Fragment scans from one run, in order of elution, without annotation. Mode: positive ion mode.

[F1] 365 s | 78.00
75.4968	999
77.9996	854

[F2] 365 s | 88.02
77.0018	200
85.0072	58
86.0073	999
88.0222	241

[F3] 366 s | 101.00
83.0497	999
83.0862	30
84.0895	32
89.0026	391
90.0014	113
98.0078	161

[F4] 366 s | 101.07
83.0498	999
83.0863	36
84.0895	76
89.0026	224
90.0013	92
98.0079	111
101.0714	137

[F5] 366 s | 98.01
77.9995	174
87.0047	999
90.9485	89
96.0098	89

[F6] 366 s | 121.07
91.0550	323
93.0704	999
95.0498	66

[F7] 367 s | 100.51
76.9989	35
82.0739	36
83.0498	592
83.0862	578
86.0043	140
89.0026	999
98.0078	373

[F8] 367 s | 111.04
78.9996	52
83.0498	35
87.0047	41
88.0049	999
91.0547	33
93.0705	75
97.0101	330

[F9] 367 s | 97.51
77.0018	319
79.0550	78
86.0071	999
88.9535	47
90.9483	88
95.0120	56

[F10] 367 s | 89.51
75.4967	57
77.9994	280
87.0047	999

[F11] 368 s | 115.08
79.0548	31
90.9484	71
91.9485	45
92.0001	63
97.0653	999
97.1017	61

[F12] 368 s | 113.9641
79.0548	83
90.9482	999
91.0582	78
96.0812	32
108.9586	53
113.9642	524

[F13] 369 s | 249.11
118.0780	64
150.0674	137
160.1249	77
161.0962	999
249.1102	540

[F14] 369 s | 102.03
79.0186	999
88.0238	183
90.0012	36
91.0014	53

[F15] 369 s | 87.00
85.0074	999

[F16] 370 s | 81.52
79.0185	999
79.0548	818

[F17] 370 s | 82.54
75.4968	122
80.0351	999

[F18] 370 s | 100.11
76.9990	105
79.9975	33
82.0739	67
83.0862	999
86.0043	182
88.0048	381
89.0026	844
97.0101	119
98.0078	316
100.1126	300

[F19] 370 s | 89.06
77.9994	294
86.0071	31
87.0047	999

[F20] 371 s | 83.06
77.9997	45
80.0349	74
83.0610	999

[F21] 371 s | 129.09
83.0499	139
83.0862	999
87.0811	64
93.0704	147
101.0602	65
111.0808	825
111.1173	79
118.9675	93
129.0911	334

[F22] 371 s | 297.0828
91.0579	47
114.9615	53
166.8600	43
281.0512	733
283.0307	999

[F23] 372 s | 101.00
83.0498	999
84.0892	65
89.0025	534
90.0016	72
98.0080	160

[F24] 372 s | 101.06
83.0498	999
84.0894	81
89.0025	359
90.0014	47
98.0080	46
99.0067	33
101.0603	496

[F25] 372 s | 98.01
77.9995	161
86.0071	36
87.0047	999
90.9483	95
96.0099	75

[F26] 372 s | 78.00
75.4968	771
77.9996	999

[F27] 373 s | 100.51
76.9991	30
82.0738	49
83.0498	627
83.0862	667
86.0041	114
89.0026	999
98.0079	387

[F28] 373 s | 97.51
76.9595	35
77.0019	284
79.0550	51
86.0071	999
88.9530	62
90.9483	44
94.0333	39
95.0121	72

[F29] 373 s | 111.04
78.9997	42
87.0046	49
88.0049	999
91.0549	36
93.0704	81
97.0101	298

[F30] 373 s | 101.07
83.0497	999
84.0892	33
89.0025	261
90.0013	122
98.0077	119
101.0715	195

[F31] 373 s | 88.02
77.0017	221
85.0074	50
86.0071	999
88.0221	91

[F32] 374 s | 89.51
75.4968	60
77.9995	307
87.0047	999
87.5063	30

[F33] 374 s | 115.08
79.0551	58
90.9484	109
91.9488	65
91.9999	31
97.0654	999

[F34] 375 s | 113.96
79.0549	30
90.9483	999
91.0580	63
108.9586	49

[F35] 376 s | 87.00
77.9996	999

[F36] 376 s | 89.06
77.9995	256
86.0072	42
87.0047	999

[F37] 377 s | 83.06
80.0350	71
80.0579	40
83.0610	999

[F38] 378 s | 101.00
83.0498	999
84.0893	31
89.0026	482
90.0013	80
98.0080	71
99.0067	42

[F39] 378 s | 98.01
77.9994	162
86.0069	66
87.0047	999
90.9484	95
96.0100	74

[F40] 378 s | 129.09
83.0499	147
83.0862	999
87.0809	49
93.0705	134
101.0602	190
111.0446	47
111.0809	636
111.1174	48
118.9676	78
129.0912	266

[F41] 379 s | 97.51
77.0018	247
79.0547	61
86.0071	999
88.9531	69
90.9484	81
95.0125	38

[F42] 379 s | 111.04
79.0186	39
83.0500	34
87.0047	43
88.0049	999
91.0548	33
93.0704	74
97.0100	317

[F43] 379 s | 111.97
88.0048	69
88.9532	165
89.0026	999
98.0079	355

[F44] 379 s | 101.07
83.0498	999
84.0897	78
89.0025	201
90.0017	69
98.0079	110
101.0714	205

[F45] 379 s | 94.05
80.0351	999
82.0144	735
92.0001	194

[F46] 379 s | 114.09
79.0549	38
90.9483	830
91.0015	32
91.0579	35
96.0814	38
108.9588	54
114.0917	999

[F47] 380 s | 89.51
75.4968	66
77.9995	280
87.0047	999

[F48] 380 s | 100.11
76.9992	34
82.0740	87
83.0862	999
86.0040	171
88.0048	306
89.0026	914
97.0102	109
98.0078	382
100.1126	311

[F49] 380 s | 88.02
77.0020	360
81.9167	40
85.0075	94
86.0072	999
88.0222	219

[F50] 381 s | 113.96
90.9483	999
91.0580	53
108.9589	50

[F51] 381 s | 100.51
76.9990	41
82.0739	30
83.0498	618
83.0862	571
86.0044	87
89.0026	999
98.0077	494

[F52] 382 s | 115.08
79.0550	43
87.0446	36
90.9483	109
91.9489	39
97.0654	999

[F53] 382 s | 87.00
77.9995	999
85.0075	949

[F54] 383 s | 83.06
80.0351	85
83.0610	999

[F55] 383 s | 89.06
77.9995	279
87.0047	999

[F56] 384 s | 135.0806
79.0549	194
89.0605	73
91.0547	57
93.0705	295
95.0498	167
105.0709	37
107.0496	385
107.0861	999
117.0706	49
135.0808	670

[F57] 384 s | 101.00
79.9973	39
83.0498	999
84.0897	72
89.0026	490
98.0077	171

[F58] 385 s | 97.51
77.0017	127
79.0549	54
86.0070	999
88.9529	61
90.9482	74

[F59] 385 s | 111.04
78.9998	45
87.0048	57
88.0049	999
93.0705	67
97.0101	279

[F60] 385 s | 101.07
83.0498	999
84.0895	73
89.0027	215
90.0015	96
98.0078	63
101.0714	154

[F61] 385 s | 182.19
85.1019	999
109.1400	59
112.9669	61
140.9619	92
182.1900	101

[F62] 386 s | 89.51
75.4968	56
77.9995	269
87.0047	999

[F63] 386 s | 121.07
79.0549	32
91.0549	243
93.0704	999
95.0498	56

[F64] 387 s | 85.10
84.9604	999
85.0292	308
85.0403	43
85.0655	362

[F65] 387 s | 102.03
79.0186	999
84.0531	79
85.0289	32
88.0237	322
90.0014	58
91.0015	61

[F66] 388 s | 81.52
79.0185	649
79.0550	999

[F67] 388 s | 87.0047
77.9994	224
85.0076	178
87.0046	999

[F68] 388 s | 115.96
75.0267	854
77.9558	46
88.0763	91
92.9487	559
93.0373	999
98.0688	88
107.8494	49

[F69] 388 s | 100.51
76.9988	33
79.9975	30
82.0738	37
83.0498	521
83.0862	510
86.0043	30
89.0026	999
98.0076	265

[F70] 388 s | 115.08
79.0549	37
90.9483	39
91.9489	56
92.0004	42
97.0653	999
97.1013	40

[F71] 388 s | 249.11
118.0778	70
150.0679	83
161.0961	999
249.1099	256

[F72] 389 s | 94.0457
80.0351	999
82.0144	728
83.0079	140

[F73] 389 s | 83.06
80.0349	143
83.0609	999

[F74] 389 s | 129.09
83.0499	171
83.0862	999
84.0892	51
88.9690	59
93.0704	97
97.0653	57
101.0607	68
111.0809	750
118.9679	86
129.0911	373

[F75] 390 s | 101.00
83.0499	999
84.0895	39
89.0026	309
90.0014	94
98.0080	166

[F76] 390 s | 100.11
79.9973	30
82.0739	96
83.0862	999
86.0042	140
88.0049	372
89.0026	887
97.0101	137
98.0078	340
100.1126	323

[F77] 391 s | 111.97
88.0051	111
88.9530	132
89.0026	999
98.0079	413
111.9687	31

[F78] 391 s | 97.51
77.0017	134
79.0551	101
86.0070	999
88.9534	61
90.9484	99
95.0127	61

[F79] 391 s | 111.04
78.9996	66
87.0049	49
88.0049	999
93.0704	58
97.0101	337

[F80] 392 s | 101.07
83.0498	999
84.0897	71
89.0026	287
90.0015	44
98.0078	77
101.0715	269

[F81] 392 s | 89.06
77.9994	254
86.0074	32
87.0046	999

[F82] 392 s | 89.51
75.4967	56
77.9994	292
87.0047	999
87.5064	34

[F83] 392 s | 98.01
77.9993	193
86.0072	43
87.0047	999
90.9484	118
96.0099	99

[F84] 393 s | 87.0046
85.0075	116
87.0046	999

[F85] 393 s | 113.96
79.0549	76
90.9483	999
91.0015	45
91.0579	69
96.0813	44
108.9586	70

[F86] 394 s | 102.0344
79.0186	999
88.0238	261
90.0015	44

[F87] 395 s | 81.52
76.8916	77
79.0187	617
79.0549	999

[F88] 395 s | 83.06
80.0351	105
83.0609	999

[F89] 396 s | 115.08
79.0549	108
87.0446	30
90.9483	54
91.9489	63
97.0654	999

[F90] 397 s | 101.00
83.0498	999
84.0895	41
89.0026	385
90.0011	65
98.0078	125

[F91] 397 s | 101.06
83.0498	999
84.0896	34
89.0025	371
90.0012	144
101.0604	427

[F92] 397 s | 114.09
79.0548	43
90.9483	646
91.0014	42
91.0579	34
96.0812	28
108.9585	49
114.0917	999

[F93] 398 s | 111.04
83.0498	33
87.0047	31
88.0049	999
93.0704	81
97.0100	354

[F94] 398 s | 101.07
83.0498	999
84.0898	73
89.0026	281
90.0014	117
98.0079	87
101.0714	266

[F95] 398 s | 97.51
77.0017	291
79.0548	117
86.0070	999
90.9481	65

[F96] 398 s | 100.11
76.9990	32
82.0739	45
83.0862	999
86.0043	127
88.0050	276
89.0025	944
97.0100	112
98.0078	242
100.1125	358

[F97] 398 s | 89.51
75.4968	69
77.9994	301
87.0046	999

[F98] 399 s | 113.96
79.0550	73
90.9483	999
91.0016	72
91.0580	67
108.9587	66

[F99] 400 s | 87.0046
85.0076	273
87.0047	999

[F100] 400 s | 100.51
82.0736	31
83.0498	495
83.0862	476
89.0025	999
98.0078	379

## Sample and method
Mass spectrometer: Q Exactive
Run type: standard
Material: mixture of 137 standard compounds
Method: Q Exactive
Dose: 10 nM
Project: 137 Standarts QE No Background
MassIVE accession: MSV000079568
